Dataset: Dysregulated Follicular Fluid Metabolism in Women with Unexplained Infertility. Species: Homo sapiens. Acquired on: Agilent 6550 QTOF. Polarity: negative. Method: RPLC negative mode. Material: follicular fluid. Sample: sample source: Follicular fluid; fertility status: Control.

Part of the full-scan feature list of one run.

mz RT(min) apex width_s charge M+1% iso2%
272.9883 6.44 1.4e3 50 - - -
284.9888 6.44 1.4e3 11 - - -
260.9806 6.44 9.4e2 22 - - -
271.8276 6.44 9.4e2 72 - - -
253.0731 6.44 9.3e2 13 - - -
432.0032 6.44 9.1e2 22 - - -
589.2429 6.44 8.9e2 29 - - -
266.7990 6.44 6.7e2 9 - - -
359.9866 6.44 5.1e2 13 - - -
327.2101 6.44 5.0e2 15 - - -
481.1523 6.48 3.3e3 86 - - -
171.1331 6.48 2.6e3 21 - - -
230.9823 6.48 1.8e3 48 - - -
450.9878 6.48 1.7e3 11 - - -
334.9857 6.48 1.6e3 45 - - -
274.9864 6.48 1.4e3 50 - - -
194.9836 6.48 1.4e3 32 - - -
464.9969 6.48 1.2e3 41 - - -
296.9849 6.48 1.2e3 16 - - -
385.1683 6.48 9.2e2 21 - - -
193.0825 6.48 8.2e2 14 - - -
477.0369 6.48 8.1e2 8 - - -
315.1878 6.48 7.4e2 20 - - -
327.1559 6.48 7.4e2 16 - - -
522.0233 6.48 4.9e2 8 - - -
359.1806 6.48 4.8e2 10 - - -
330.9822 6.52 1.9e3 50 - - -
398.9938 6.52 1.9e3 13 - - -
404.9932 6.52 1.5e3 28 - - -
448.9900 6.52 1.4e3 22 - - -
424.9917 6.52 1.3e3 19 - - -
489.0020 6.52 1.3e3 16 - - -
270.9799 6.52 1.2e3 22 - - -
350.1956 6.52 9.8e2 27 - - -
182.9834 6.52 9.0e2 28 - - -
564.9912 6.52 7.6e2 12 - - -
553.0063 6.52 7.0e2 10 - - -
198.9469 6.52 7.0e2 6 - - -
132.9862 6.52 6.7e2 19 - - -
386.1744 6.52 6.7e2 14 - - -
